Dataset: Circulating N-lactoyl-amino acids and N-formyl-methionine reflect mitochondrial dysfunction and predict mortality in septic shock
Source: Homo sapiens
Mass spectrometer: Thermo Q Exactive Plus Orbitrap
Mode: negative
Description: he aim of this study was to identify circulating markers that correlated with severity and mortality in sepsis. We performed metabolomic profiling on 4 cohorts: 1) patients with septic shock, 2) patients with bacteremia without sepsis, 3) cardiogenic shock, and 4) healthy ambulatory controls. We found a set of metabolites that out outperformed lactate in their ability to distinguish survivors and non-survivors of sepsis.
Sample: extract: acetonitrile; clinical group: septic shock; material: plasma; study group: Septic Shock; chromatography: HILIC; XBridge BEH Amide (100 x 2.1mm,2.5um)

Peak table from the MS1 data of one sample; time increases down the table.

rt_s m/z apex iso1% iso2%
210 70.946 6.3e5 - -
210 103.040 5.5e5 - -
210 240.064 2.5e5 - -
210 197.958 1.5e5 - -
210 242.062 8.6e4 - -
210 108.054 6.1e4 - -
211 599.321 3.5e5 - -
211 197.973 1.2e5 - -
211 106.043 1.1e5 - -
211 269.051 9.0e4 - -
212 548.123 7.1e5 31 -
212 520.128 5.4e5 23 -
212 127.051 5.2e5 - -
212 597.305 3.9e5 - -
212 115.015 1.4e5 - -
212 263.055 1.2e5 - -
212 99.020 7.3e4 - -
212 108.022 6.6e4 - -
212 227.202 5.4e4 - -
213 595.289 8.2e5 29 -
213 72.943 7.8e5 - -
213 401.146 2.0e5 - -
213 368.118 1.9e5 - -
213 80.965 1.7e5 - -
213 529.192 1.3e5 - -
213 143.071 1.2e5 - -
213 313.120 8.9e4 - -
213 171.103 7.7e4 - -
215 295.082 2.9e5 - -
215 89.970 2.8e5 - -
215 326.107 2.7e5 - -
215 327.109 2.5e5 - -
215 332.077 2.0e5 - -
215 239.060 1.2e5 - -
215 79.957 9.1e4 - -
215 453.080 9.0e4 - -
215 318.989 7.9e4 - -
215 296.100 7.9e4 - -
215 172.958 7.5e4 - -
216 198.954 7.1e5 - -
216 262.620 6.4e5 - -
216 87.973 3.8e5 - -
216 195.976 3.4e5 - -
216 204.030 3.1e5 - -
216 526.248 2.4e5 - -
216 156.067 2.3e5 - -
216 278.055 1.9e5 - -
216 445.208 1.6e5 - -
216 218.026 1.1e5 - -
216 238.045 8.8e4 - -
216 122.025 8.6e4 - -
216 200.951 7.2e4 - -
216 693.336 5.9e4 - -
217 72.943 8.4e5 - -
217 70.946 8.0e5 - -
217 199.038 6.3e5 - -
217 142.973 4.5e5 - -
217 252.088 4.4e5 - -
217 236.048 3.0e5 - -
217 216.030 2.8e5 - -
217 201.035 2.7e5 - -
217 462.177 2.1e5 - -
217 232.977 1.9e5 - -
217 267.099 1.9e5 - -
217 144.970 1.8e5 - -
217 275.103 1.8e5 - -
217 123.949 1.7e5 - -
218 307.119 8.3e5 - -
218 139.985 6.5e5 - -
218 329.088 4.8e5 - -
218 335.135 4.5e5 - -
218 242.117 4.5e5 - -
218 279.092 2.7e5 - -
218 193.979 2.0e5 - -
219 140.976 5.0e5 - -
219 91.055 4.4e5 - -
219 138.056 3.6e5 - -
219 101.072 3.4e5 - -
219 71.014 3.4e5 - -
220 113.024 1.2e6 - -
220 219.114 1.2e6 - -
220 458.157 1.1e6 - -
220 547.194 8.6e5 - -
220 126.031 8.5e5 - -
220 194.037 8.5e5 - -
220 563.134 7.4e5 - -
220 70.946 6.0e5 - -
220 148.040 4.8e5 - -
220 117.034 4.6e5 - -
220 195.043 4.6e5 - -
220 146.059 4.1e5 - -
220 124.040 4.0e5 - -
220 71.013 3.8e5 - -
220 279.233 3.0e5 - -
220 125.036 2.7e5 - -
220 108.030 2.1e5 - -
220 72.009 1.9e5 - -
220 109.041 1.8e5 - -
222 181.020 1.3e6 - -
222 134.013 1.3e6 - -
222 116.035 1.2e6 - -
222 196.029 1.2e6 - -
222 248.096 1.1e6 - -
222 222.077 1.1e6 - -
222 117.019 1.1e6 - -
222 339.109 1.0e6 - -
222 201.113 9.7e5 - -
222 158.082 8.7e5 - -
222 88.004 7.1e5 - -
222 112.999 7.0e5 - -
222 178.054 6.9e5 - -
222 361.151 6.6e5 - -
222 131.035 6.3e5 - -
222 359.135 6.1e5 - -
222 105.019 5.2e5 - -
222 481.245 5.0e5 - -
222 139.009 4.9e5 - -
222 112.986 4.5e5 - -
222 77.016 4.4e5 - -
222 411.203 4.3e5 - -
222 345.083 4.1e5 - -
222 173.082 3.5e5 - -
222 140.018 3.4e5 - -
222 123.045 3.3e5 - -
222 85.030 2.9e5 - -
222 159.066 2.9e5 - -
222 140.047 2.5e5 - -
222 269.212 2.1e5 - -
222 201.027 1.8e5 - -
222 112.015 1.8e5 - -
222 211.002 1.8e5 - -
222 165.023 1.7e5 - -
222 355.104 1.6e5 - -
222 91.051 1.5e5 - -
223 145.014 1.3e6 - -
223 109.029 1.3e6 - -
223 94.981 1.1e6 - -
223 248.988 1.1e6 - -
223 85.005 1.1e6 - -
223 260.033 1.1e6 - -
223 79.957 1.1e6 - -
223 105.053 9.9e5 - -
223 277.096 9.1e5 - -
223 183.139 8.7e5 - -
223 395.115 8.6e5 - -
223 143.035 6.4e5 - -
223 288.018 6.2e5 - -
223 144.030 6.2e5 - -
223 144.067 6.0e5 - -
223 185.046 5.6e5 - -
223 157.087 5.2e5 - -
223 74.025 5.0e5 - -
223 137.987 4.9e5 - -
223 203.023 4.9e5 - -
223 106.981 4.8e5 - -
223 281.249 4.6e5 - -
223 108.022 4.6e5 - -
223 398.134 4.6e5 - -
223 327.072 4.5e5 - -
223 315.073 3.8e5 - -
223 162.023 3.6e5 - -
223 119.045 3.3e5 - -
223 131.071 3.3e5 - -
223 346.039 3.0e5 - -
223 145.051 2.8e5 - -
223 215.010 2.6e5 - -
223 130.051 2.5e5 - -
223 263.152 2.4e5 - -
223 187.098 2.4e5 - -
223 174.077 2.2e5 - -
223 72.993 2.2e5 - -
223 208.062 2.2e5 - -
223 152.002 2.1e5 - -
223 263.060 1.8e5 - -
223 185.082 1.5e5 - -
223 259.082 1.4e5 - -
223 110.025 1.2e5 - -
224 180.034 1.2e6 - -
224 142.051 1.1e6 - -
224 584.100 9.9e5 20 -
224 187.061 8.8e5 - -
224 98.036 8.7e5 - -
224 321.155 6.7e5 - -
224 132.868 6.4e5 - -
224 136.010 6.2e5 - -
224 235.042 6.0e5 - -
224 115.040 5.5e5 - -
224 111.045 4.9e5 - -
224 173.046 4.3e5 - -
224 461.179 3.9e5 - -
224 99.009 3.8e5 - -
224 182.950 3.7e5 - -
224 198.065 3.3e5 - -
224 136.991 2.5e5 - -
224 240.064 2.5e5 - -
224 259.130 2.5e5 - -
224 471.095 2.4e5 - -
224 450.178 2.4e5 - -
224 112.040 2.2e5 - -
224 369.083 1.7e5 - -
